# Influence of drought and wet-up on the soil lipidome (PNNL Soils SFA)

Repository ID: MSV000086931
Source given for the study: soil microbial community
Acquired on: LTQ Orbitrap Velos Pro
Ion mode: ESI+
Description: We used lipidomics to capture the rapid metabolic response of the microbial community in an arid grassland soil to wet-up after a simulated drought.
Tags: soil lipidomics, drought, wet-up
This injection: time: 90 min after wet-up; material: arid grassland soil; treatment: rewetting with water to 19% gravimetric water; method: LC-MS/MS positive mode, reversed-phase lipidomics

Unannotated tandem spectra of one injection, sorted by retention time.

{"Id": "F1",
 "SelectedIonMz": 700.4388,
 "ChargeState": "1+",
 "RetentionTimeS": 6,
 "mz_array": [411.3451, 558.3346, 586.4006, 587.4281, 601.4288, 654.5137, 655.4517, 672.4312, 682.4500, 683.4570],
 "intensity_array": [26, 59, 20, 29, 14, 20, 25, 100, 68, 24]}

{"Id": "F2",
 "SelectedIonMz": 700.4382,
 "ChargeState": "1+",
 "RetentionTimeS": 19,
 "mz_array": [411.2419, 558.4452, 586.5001, 587.3737, 601.4556, 654.5317, 655.4852, 672.4807, 682.5198, 683.5093],
 "intensity_array": [27, 57, 21, 23, 14, 21, 27, 100, 68, 20]}

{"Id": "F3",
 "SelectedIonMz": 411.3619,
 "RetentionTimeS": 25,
 "mz_array": [121.0875, 271.2964, 275.3407, 289.3365, 327.2821, 341.2332, 351.2028, 383.3845, 393.3028, 394.3281],
 "intensity_array": [8, 8, 13, 7, 9, 9, 7, 8, 100, 18]}

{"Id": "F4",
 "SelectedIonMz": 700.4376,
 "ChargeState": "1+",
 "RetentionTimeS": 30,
 "mz_array": [411.3524, 558.3987, 586.4799, 587.4056, 601.4182, 654.5359, 655.5153, 672.5156, 682.5463, 683.4724],
 "intensity_array": [21, 56, 23, 27, 12, 23, 22, 100, 67, 24]}

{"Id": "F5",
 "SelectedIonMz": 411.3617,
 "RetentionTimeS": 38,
 "mz_array": [121.0408, 275.2521, 289.3232, 313.2683, 327.2194, 341.2627, 375.4024, 383.3971, 393.3201, 394.3557],
 "intensity_array": [8, 16, 8, 7, 13, 7, 8, 10, 100, 15]}

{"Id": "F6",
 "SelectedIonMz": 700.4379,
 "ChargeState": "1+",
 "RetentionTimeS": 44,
 "mz_array": [411.2807, 558.3555, 586.4437, 587.4572, 601.3032, 654.5496, 655.5146, 672.5139, 682.4895, 683.5015],
 "intensity_array": [26, 66, 28, 32, 16, 20, 24, 100, 81, 35]}

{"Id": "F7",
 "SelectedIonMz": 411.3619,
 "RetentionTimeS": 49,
 "mz_array": [121.1437, 163.0790, 275.1916, 285.1901, 299.2515, 327.2306, 369.2361, 383.3170, 393.2866, 394.2719],
 "intensity_array": [7, 10, 18, 11, 8, 12, 7, 7, 100, 15]}

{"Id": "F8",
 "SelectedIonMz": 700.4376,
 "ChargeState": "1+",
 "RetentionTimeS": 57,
 "mz_array": [383.2849, 411.2631, 558.3728, 586.4301, 587.3931, 654.5366, 655.5243, 672.4997, 682.5105, 683.5927],
 "intensity_array": [14, 31, 67, 28, 28, 18, 26, 100, 80, 26]}

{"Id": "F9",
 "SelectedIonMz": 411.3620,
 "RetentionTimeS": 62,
 "mz_array": [121.0519, 271.2520, 275.2472, 313.3343, 327.2216, 355.2831, 366.9414, 383.3859, 393.3058, 394.2148],
 "intensity_array": [8, 7, 16, 7, 10, 8, 7, 8, 100, 18]}

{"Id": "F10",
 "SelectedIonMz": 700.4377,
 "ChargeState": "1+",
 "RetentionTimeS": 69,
 "mz_array": [411.2942, 558.3735, 586.4296, 587.4573, 601.4248, 654.5685, 655.5149, 672.4915, 682.5218, 683.5213],
 "intensity_array": [26, 51, 21, 27, 15, 19, 28, 100, 72, 21]}

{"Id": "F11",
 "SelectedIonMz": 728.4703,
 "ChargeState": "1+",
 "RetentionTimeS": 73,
 "mz_array": [439.3363, 586.4072, 615.4377, 629.4210, 682.6183, 683.5253, 700.5327, 701.5096, 710.4962, 711.4968],
 "intensity_array": [19, 55, 30, 18, 17, 29, 100, 19, 56, 33]}

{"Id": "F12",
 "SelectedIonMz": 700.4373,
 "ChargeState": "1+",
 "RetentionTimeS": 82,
 "mz_array": [411.1882, 558.3240, 586.3884, 587.3657, 601.3838, 654.4644, 655.5030, 672.4457, 682.4670, 683.5363],
 "intensity_array": [29, 67, 28, 37, 16, 23, 24, 100, 86, 32]}
